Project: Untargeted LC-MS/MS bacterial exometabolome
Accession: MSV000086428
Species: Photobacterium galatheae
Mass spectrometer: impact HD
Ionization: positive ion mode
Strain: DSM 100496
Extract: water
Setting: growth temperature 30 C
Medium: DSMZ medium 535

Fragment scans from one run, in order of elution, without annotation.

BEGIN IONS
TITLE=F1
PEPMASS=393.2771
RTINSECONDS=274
376.2492 100
377.2524 22
302.1711 11
292.1853 11
293.1713 7
209.1036 5
END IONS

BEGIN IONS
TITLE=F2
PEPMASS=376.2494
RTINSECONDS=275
376.2487 100
292.1851 34
302.1712 33
209.1041 18
293.1711 18
275.1594 9
208.1178 7
303.1715 6
218.1044 6
358.2386 5
294.1748 3
210.1049 2
125.0332 2
274.1718 2
END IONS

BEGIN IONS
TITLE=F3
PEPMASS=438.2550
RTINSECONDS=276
297.2268 100
298.2292 19
266.2287 11
121.0621 5
END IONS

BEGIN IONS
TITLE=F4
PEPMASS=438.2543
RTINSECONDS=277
297.2264 100
298.2296 20
266.2279 18
223.1827 5
154.9771 4
END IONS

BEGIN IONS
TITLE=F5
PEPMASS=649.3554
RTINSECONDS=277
649.3560 100
549.2651 29
337.0933 11
550.2656 10
368.1823 5
176.0361 4
631.3467 4
364.1507 3
505.2613 3
468.2788 3
247.0788 3
360.1751 3
437.1959 2
325.2601 2
END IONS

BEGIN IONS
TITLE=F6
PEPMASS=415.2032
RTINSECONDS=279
119.0455 100
135.0443 33
120.0501 14
107.0407 11
133.0260 7
91.0080 6
END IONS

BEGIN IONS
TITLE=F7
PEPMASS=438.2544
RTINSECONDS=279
297.2272 100
298.2282 25
266.2324 18
154.9790 6
129.0183 5
135.0786 5
95.0415 4
216.0401 4
END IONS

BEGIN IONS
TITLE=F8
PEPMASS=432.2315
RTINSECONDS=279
119.0465 100
135.0436 80
107.0439 26
120.0493 16
136.0466 9
91.0084 5
281.1238 5
147.0285 5
389.3326 5
104.9471 4
END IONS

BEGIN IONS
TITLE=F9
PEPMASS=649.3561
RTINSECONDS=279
649.3568 100
549.2646 32
337.0924 26
176.0360 12
550.2679 12
368.1824 7
338.0930 6
437.1909 6
468.2759 5
247.0811 4
325.2571 4
631.3380 3
397.2418 3
360.1800 3
END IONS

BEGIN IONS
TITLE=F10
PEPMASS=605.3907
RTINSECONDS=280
262.1609 100
120.0413 84
290.1587 77
203.1128 19
263.1644 18
185.0995 18
291.1615 17
86.0501 16
157.1005 14
403.2492 13
132.0654 10
316.2088 9
121.0448 8
404.2548 5
END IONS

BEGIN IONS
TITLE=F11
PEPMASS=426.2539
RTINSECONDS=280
285.2248 100
286.2299 26
254.2252 14
211.1797 10
95.0402 6
154.9769 5
END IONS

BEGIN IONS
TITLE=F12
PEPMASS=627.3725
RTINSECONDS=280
627.3734 100
514.2839 42
515.2873 17
624.0348 13
443.2463 5
414.1896 4
444.2469 4
625.0371 3
263.1670 3
425.2312 3
290.1575 3
337.0971 2
468.2777 2
527.2794 2
END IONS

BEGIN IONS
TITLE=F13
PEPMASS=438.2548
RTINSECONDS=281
297.2270 100
298.2319 21
266.2259 18
135.0800 12
299.2340 9
107.0436 8
223.1819 6
303.1090 6
121.0578 6
435.2752 6
125.0558 6
154.9783 5
205.1668 5
224.1846 5
END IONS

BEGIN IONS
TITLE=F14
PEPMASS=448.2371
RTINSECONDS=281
311.2426 100
405.1938 18
285.2228 11
135.0804 7
219.1889 7
237.2002 6
280.2471 5
95.0401 5
149.0985 5
END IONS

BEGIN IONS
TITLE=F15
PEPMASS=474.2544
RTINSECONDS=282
311.2437 100
431.2105 36
120.9278 33
163.9771 29
312.2446 17
194.9753 9
432.2114 9
474.2538 8
333.2246 7
135.0805 5
121.0631 5
END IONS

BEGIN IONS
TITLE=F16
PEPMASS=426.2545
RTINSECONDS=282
285.2246 100
286.2314 21
254.2272 19
95.0427 7
261.1157 6
154.9754 5
211.1784 5
287.2314 5
98.9419 5
120.9873 5
END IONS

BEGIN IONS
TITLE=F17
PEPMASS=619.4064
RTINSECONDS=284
540.0038 100
304.1751 91
276.1781 79
120.0414 48
558.0153 42
477.9836 33
393.9604 22
415.9655 17
417.2663 17
413.9681 15
475.9869 15
277.1802 14
203.1131 14
185.1018 13
END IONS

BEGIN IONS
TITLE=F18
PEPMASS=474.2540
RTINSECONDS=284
311.2440 100
431.2105 58
163.9769 25
120.9265 22
312.2444 15
432.2143 14
474.2531 6
121.0630 5
135.0807 5
333.2263 5
307.0934 4
194.9747 4
313.2480 4
END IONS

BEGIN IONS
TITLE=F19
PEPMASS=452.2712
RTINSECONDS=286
311.2433 100
312.2469 22
280.2466 13
237.2004 4
END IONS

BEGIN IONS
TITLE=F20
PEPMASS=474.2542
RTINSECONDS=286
431.2097 100
311.2428 49
432.2136 19
194.9761 13
120.9270 12
312.2472 11
413.1979 9
474.2556 9
163.9774 5
351.2382 5
433.2145 4
END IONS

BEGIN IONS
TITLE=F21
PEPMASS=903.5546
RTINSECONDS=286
311.2429 100
452.2711 68
312.2469 18
434.2609 16
453.2737 14
391.2157 6
280.2449 4
END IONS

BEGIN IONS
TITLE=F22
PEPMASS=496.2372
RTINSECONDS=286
435.1819 100
496.2384 63
167.9494 33
436.1827 22
185.9630 16
124.8995 13
453.1934 13
311.2427 11
END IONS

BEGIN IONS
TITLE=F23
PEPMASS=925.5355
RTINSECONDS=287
474.2533 100
431.2091 36
475.2577 21
432.2125 7
413.1966 7
922.0171 6
496.2366 5
311.2427 5
476.2600 4
END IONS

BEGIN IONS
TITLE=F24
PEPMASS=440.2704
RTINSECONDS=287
299.2423 100
300.2464 16
268.2452 10
END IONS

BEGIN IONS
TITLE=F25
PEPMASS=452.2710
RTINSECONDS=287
311.2435 100
312.2469 22
280.2461 13
135.0797 4
END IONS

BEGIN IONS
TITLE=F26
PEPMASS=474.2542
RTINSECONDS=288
431.2095 100
311.2428 44
432.2126 22
194.9754 15
413.1991 15
120.9273 10
312.2466 9
474.2539 9
351.2392 7
163.9776 5
END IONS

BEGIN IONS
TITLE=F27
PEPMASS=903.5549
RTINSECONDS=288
452.2710 100
311.2427 88
453.2752 25
434.2597 23
312.2459 19
391.2149 6
280.2461 6
216.0403 6
435.2625 5
454.2768 5
END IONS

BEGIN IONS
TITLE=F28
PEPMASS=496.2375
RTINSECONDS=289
435.1810 100
496.2354 48
167.9488 27
436.1855 24
311.2417 17
453.1927 10
124.8991 9
185.9604 8
END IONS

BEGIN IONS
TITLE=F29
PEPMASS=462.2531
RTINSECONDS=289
419.2086 100
299.2421 36
120.9273 18
420.2093 17
194.9752 12
401.1985 12
311.2445 11
300.2481 10
154.9760 8
339.2332 7
421.2176 5
END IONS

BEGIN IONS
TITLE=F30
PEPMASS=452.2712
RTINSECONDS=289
311.2432 100
312.2464 22
280.2460 17
END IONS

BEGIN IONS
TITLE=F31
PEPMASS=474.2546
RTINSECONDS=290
431.2096 100
311.2430 41
432.2134 21
194.9759 14
413.1982 12
120.9270 9
312.2477 7
474.2524 7
351.2374 6
END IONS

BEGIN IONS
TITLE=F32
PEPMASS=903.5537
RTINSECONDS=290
311.2431 100
452.2713 99
453.2743 27
434.2597 23
312.2467 21
391.2135 9
280.2463 7
216.0401 7
435.2641 6
END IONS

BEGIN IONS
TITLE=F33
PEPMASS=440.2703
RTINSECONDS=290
299.2421 100
300.2461 21
268.2456 13
154.9780 4
END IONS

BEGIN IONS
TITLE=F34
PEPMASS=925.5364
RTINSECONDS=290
474.2538 100
431.2094 40
475.2576 19
432.2121 8
922.0148 7
413.1976 7
311.2392 7
484.2359 6
299.2433 5
496.2390 4
END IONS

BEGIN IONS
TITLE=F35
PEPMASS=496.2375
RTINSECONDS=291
435.1821 100
496.2373 40
167.9494 32
436.1835 26
124.8994 17
311.2443 16
185.9626 11
453.1989 9
END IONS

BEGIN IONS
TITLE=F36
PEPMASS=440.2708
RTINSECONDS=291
299.2422 100
300.2468 24
268.2455 17
END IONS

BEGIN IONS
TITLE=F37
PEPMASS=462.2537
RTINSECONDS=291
419.2092 100
299.2434 44
325.2624 43
420.2100 30
194.9764 15
401.2033 13
120.9280 11
154.9774 7
145.9619 6
300.2447 6
176.9617 6
421.2162 5
462.2483 4
111.0749 4
END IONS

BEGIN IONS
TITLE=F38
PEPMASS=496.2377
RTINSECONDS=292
435.1803 100
496.2366 45
311.2438 35
167.9494 31
436.1857 30
124.8984 15
185.9608 13
453.1867 8
357.2311 6
454.1945 5
437.1898 5
234.9759 5
142.9146 4
END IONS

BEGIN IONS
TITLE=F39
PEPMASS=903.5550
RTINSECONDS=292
452.2725 100
311.2440 82
453.2775 27
325.2566 17
434.2602 16
216.0394 16
312.2446 13
435.2679 11
527.2289 10
391.2117 8
280.2455 7
419.2023 7
496.2318 7
462.2498 6
END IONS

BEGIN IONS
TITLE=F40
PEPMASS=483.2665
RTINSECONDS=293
311.2433 100
312.2463 20
154.9787 14
172.9897 7
83.0382 6
423.1800 6
98.9404 5
121.0616 4
END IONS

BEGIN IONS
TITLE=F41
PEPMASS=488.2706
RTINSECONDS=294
325.2585 100
445.2252 64
120.9267 61
163.9775 38
326.2641 32
194.9770 16
299.2408 16
363.1581 12
307.0937 11
447.1699 11
135.0801 9
251.0266 8
95.0404 8
446.2311 8
END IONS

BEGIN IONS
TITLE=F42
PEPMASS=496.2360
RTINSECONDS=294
435.1821 100
496.2363 40
311.2420 26
167.9482 24
325.2596 23
124.8989 13
436.1843 13
154.9759 10
364.1681 7
326.2614 7
142.9118 5
234.9723 5
437.1873 5
299.2398 4
END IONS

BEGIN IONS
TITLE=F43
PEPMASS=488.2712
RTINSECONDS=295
445.2265 100
325.2614 51
446.2317 29
194.9765 14
326.2653 14
120.9274 13
163.9765 10
427.2167 10
488.2678 8
121.0652 4
END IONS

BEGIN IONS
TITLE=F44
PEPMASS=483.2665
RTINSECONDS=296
311.2418 100
312.2459 39
445.2281 27
423.1803 26
325.2627 21
121.0624 20
154.9782 17
120.9261 10
123.0775 10
172.9904 9
365.2533 9
83.0370 8
81.0214 7
308.2823 7
END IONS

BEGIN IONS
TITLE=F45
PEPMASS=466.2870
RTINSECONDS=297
325.2595 100
326.2635 19
294.2631 14
END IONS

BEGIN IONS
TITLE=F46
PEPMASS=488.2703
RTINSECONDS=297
445.2258 100
325.2604 43
446.2295 23
194.9756 14
427.2155 13
326.2638 9
120.9273 8
488.2695 8
365.2534 7
447.2331 4
END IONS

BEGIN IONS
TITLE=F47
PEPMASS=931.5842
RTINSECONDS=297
325.2598 100
466.2874 87
326.2630 24
467.2896 22
448.2745 17
405.2322 8
510.2580 7
468.2912 6
294.2620 5
313.2599 5
END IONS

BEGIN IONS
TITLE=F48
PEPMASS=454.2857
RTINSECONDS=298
313.2594 100
314.2639 21
311.2435 12
257.2285 7
282.2625 6
85.0543 4
END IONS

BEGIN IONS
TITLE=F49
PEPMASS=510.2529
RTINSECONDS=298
449.1970 100
510.2537 58
167.9490 31
450.2007 23
325.2609 16
467.2126 15
124.8991 13
185.9603 8
END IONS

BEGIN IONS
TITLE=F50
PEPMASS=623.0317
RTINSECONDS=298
623.0316 100
540.0031 69
477.9853 27
558.0104 21
475.9890 19
393.9613 12
455.9854 10
413.9688 9
541.0097 9
351.9483 7
415.9635 7
331.9405 6
457.9801 4
289.9272 4
END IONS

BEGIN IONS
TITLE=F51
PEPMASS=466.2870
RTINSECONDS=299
325.2594 100
326.2627 22
294.2626 17
END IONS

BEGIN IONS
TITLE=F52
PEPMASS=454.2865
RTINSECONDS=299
313.2590 100
314.2617 21
282.2610 13
311.2451 5
154.9754 5
END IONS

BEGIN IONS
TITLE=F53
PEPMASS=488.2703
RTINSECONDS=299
445.2255 100
325.2594 39
446.2295 26
194.9768 13
427.2158 11
120.9273 11
326.2614 7
488.2672 7
365.2509 6
363.1592 5
145.9631 5
END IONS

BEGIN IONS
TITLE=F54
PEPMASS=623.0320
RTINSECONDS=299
623.0313 100
540.0039 85
558.0132 33
477.9826 30
393.9607 18
475.9896 15
455.9795 14
413.9663 12
415.9661 10
541.0074 10
331.9409 7
351.9510 6
559.0121 5
510.2512 4
END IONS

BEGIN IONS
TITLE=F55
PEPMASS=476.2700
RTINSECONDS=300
433.2238 100
313.2592 59
434.2299 20
194.9745 20
120.9270 17
363.1606 17
431.2108 12
307.0946 10
476.2683 10
251.0245 10
314.2625 9
415.2108 9
315.2655 6
311.2407 5
END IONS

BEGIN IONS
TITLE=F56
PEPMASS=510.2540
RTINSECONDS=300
449.1977 100
510.2528 53
325.2581 39
167.9480 26
450.1979 21
124.8990 11
467.2104 10
185.9617 9
451.2010 7
142.9147 5
172.9919 4
END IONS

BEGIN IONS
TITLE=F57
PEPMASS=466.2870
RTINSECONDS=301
325.2598 100
326.2635 21
294.2634 15
END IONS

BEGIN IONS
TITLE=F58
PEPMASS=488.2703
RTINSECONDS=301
445.2264 100
325.2592 36
446.2292 24
194.9768 11
427.2139 10
326.2641 8
120.9256 8
488.2703 8
145.9624 5
365.2563 5
END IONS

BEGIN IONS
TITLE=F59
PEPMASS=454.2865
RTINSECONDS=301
313.2588 100
314.2621 24
282.2614 17
154.9772 4
END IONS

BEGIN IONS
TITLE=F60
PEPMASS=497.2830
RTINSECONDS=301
437.1971 100
325.2599 99
326.2630 33
167.9490 29
438.2000 21
154.9777 12
124.9000 11
185.9619 10
172.9910 10
455.2082 9
121.0630 7
98.9403 6
109.0590 5
95.0419 4
END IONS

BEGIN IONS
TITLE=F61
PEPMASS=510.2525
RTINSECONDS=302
449.1976 100
510.2521 47
325.2596 38
167.9465 20
450.2043 18
467.2052 15
185.9622 12
451.2084 6
313.2607 4
339.2745 4
124.8996 4
END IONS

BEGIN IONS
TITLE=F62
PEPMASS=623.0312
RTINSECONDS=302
623.0331 100
540.0021 72
477.9820 29
558.0147 25
393.9604 15
475.9888 14
455.9818 14
541.0061 13
415.9630 9
413.9664 9
351.9476 7
331.9375 5
329.9464 4
309.9353 4
END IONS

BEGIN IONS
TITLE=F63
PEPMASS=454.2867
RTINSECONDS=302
313.2588 100
314.2632 20
282.2622 18
END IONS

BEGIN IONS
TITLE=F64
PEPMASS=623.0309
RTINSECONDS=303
623.0315 100
540.0021 74
558.0150 30
477.9861 24
393.9604 16
475.9865 12
413.9680 12
415.9642 11
455.9800 10
331.9389 7
541.0088 7
351.9491 6
457.9734 5
289.9291 4
END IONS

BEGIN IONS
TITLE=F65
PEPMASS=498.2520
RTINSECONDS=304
325.2591 100
437.1955 51
339.2757 47
326.2638 22
154.9781 19
498.2542 17
120.9275 16
163.9779 16
167.9485 11
459.2424 10
438.2001 8
135.0815 8
313.2613 8
194.9740 8
END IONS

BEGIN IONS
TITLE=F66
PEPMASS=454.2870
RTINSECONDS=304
313.2591 100
314.2634 23
282.2618 12
154.9770 5
END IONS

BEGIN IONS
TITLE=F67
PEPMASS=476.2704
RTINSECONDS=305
433.2266 100
339.2763 99
313.2597 40
434.2292 28
307.0962 20
415.2145 15
194.9750 15
363.1627 12
251.0301 11
120.9276 10
154.9763 9
476.2718 9
95.0403 8
325.2617 8
END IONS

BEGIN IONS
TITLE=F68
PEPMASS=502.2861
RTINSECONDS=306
339.2759 100
459.2422 91
120.9264 40
313.2597 32
163.9772 27
460.2476 26
340.2814 15
502.2931 12
441.2254 12
194.9755 12
325.2620 10
176.9664 9
438.2015 9
145.9621 5
END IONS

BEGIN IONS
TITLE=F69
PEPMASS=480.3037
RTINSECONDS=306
339.2769 100
340.2798 22
308.2790 12
95.0402 4
END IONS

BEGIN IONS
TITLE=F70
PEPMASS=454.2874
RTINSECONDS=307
313.2597 100
314.2619 29
282.2627 19
154.9769 6
315.2647 5
283.2635 5
239.2158 4
END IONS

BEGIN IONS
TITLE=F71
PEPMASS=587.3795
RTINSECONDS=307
290.1589 100
262.1618 63
403.2510 57
244.1481 47
120.0416 42
272.1467 36
259.1618 31
474.2912 23
524.2664 22
446.2956 22
86.0498 18
291.1630 17
157.1002 17
404.2520 14
END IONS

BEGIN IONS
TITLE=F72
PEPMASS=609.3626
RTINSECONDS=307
609.3624 100
496.2744 28
524.2701 14
463.2147 9
497.2776 9
425.2330 8
525.2715 5
167.9482 3
464.2160 3
450.2681 2
379.2260 2
495.2855 2
426.2348 1
END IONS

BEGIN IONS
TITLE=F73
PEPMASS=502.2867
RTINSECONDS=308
459.2430 100
339.2762 37
460.2459 27
441.2313 14
194.9753 13
120.9271 10
502.2877 10
340.2799 8
379.2721 5
461.2505 4
END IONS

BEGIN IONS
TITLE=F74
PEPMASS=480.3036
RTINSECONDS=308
339.2769 100
340.2796 25
308.2793 17
309.2826 4
END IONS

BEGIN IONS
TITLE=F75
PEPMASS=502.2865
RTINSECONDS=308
459.2423 100
339.2766 36
460.2463 23
441.2319 15
120.9273 13
340.2807 12
194.9756 11
502.2870 6
379.2740 6
461.2502 5
163.9786 5
END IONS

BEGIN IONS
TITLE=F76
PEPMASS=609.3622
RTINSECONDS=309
609.3625 100
496.2723 22
524.2714 12
463.2170 9
497.2769 7
425.2359 7
525.2728 5
167.9487 3
475.2038 3
379.2240 3
464.2178 2
398.1657 2
481.2251 1
426.2286 1
END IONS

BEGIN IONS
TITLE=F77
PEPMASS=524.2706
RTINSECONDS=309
463.2137 100
524.2690 89
167.9485 39
339.2760 18
481.2278 17
185.9614 11
464.2154 11
124.8997 7
465.2156 5
END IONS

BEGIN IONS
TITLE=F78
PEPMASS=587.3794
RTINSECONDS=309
290.1584 100
403.2502 55
262.1614 53
120.0423 46
244.1478 41
524.2698 33
272.1465 24
157.1011 22
474.2894 21
86.0500 20
463.2180 20
446.2944 18
291.1629 15
385.2365 15
END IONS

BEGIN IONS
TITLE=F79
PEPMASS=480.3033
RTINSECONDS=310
339.2770 100
340.2807 23
308.2797 17
154.9767 5
END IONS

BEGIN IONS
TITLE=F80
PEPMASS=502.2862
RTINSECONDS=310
459.2424 100
339.2763 32
460.2461 25
441.2321 12
502.2871 11
194.9762 10
120.9269 8
340.2810 7
379.2702 5
461.2468 4
END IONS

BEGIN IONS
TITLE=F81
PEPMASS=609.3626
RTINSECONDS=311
609.3623 100
524.2722 51
463.2135 32
496.2725 25
525.2695 15
167.9495 10
497.2736 8
464.2240 8
425.2413 6
337.0921 5
475.2051 4
450.2728 4
555.2620 4
238.9428 4
END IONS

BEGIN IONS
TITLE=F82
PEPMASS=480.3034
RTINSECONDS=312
339.2762 100
340.2798 28
308.2797 19
154.9771 7
309.2826 4
END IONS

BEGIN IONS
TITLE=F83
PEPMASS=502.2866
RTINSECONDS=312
459.2430 100
339.2762 32
460.2453 24
441.2294 13
194.9754 11
502.2850 8
120.9268 8
340.2803 8
379.2734 6
END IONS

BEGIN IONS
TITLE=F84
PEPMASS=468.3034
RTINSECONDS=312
327.2749 100
328.2784 31
296.2752 15
297.2863 8
325.2576 7
154.9773 6
END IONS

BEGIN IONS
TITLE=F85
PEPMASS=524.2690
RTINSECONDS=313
463.2133 100
524.2690 67
339.2776 39
167.9488 32
464.2171 18
185.9609 12
481.2261 11
322.2644 9
124.8989 9
194.9758 5
135.0775 5
END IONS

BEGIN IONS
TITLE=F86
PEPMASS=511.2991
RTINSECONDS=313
339.2763 100
340.2808 21
451.2140 13
154.9771 11
98.9407 6
341.2841 5
172.9917 5
167.9475 5
END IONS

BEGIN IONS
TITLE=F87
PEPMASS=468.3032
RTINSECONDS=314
327.2765 100
328.2791 24
296.2783 21
154.9778 4
END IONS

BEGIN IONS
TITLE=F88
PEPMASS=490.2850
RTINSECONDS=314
447.2422 100
327.2762 38
448.2457 19
194.9777 13
120.9262 9
429.2326 8
490.2836 7
363.1593 7
307.0968 7
328.2772 6
449.2457 5
367.2769 5
163.9738 4
END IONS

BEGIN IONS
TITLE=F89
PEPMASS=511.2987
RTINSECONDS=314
339.2768 100
451.2117 27
340.2798 22
154.9782 14
172.9905 9
452.2145 8
98.9392 7
469.2315 5
167.9476 5
124.8985 5
341.2812 5
185.9597 4
END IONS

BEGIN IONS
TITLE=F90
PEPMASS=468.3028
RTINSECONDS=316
327.2762 100
328.2791 23
296.2787 14
222.9410 5
329.2824 4
408.2477 4
END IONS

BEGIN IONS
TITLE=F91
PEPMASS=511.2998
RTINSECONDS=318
339.2777 100
340.2798 27
154.9774 21
98.9397 12
172.9899 8
109.0584 5
104.9519 5
135.0774 5
451.2224 5
95.0394 4
83.0367 4
265.2381 4
END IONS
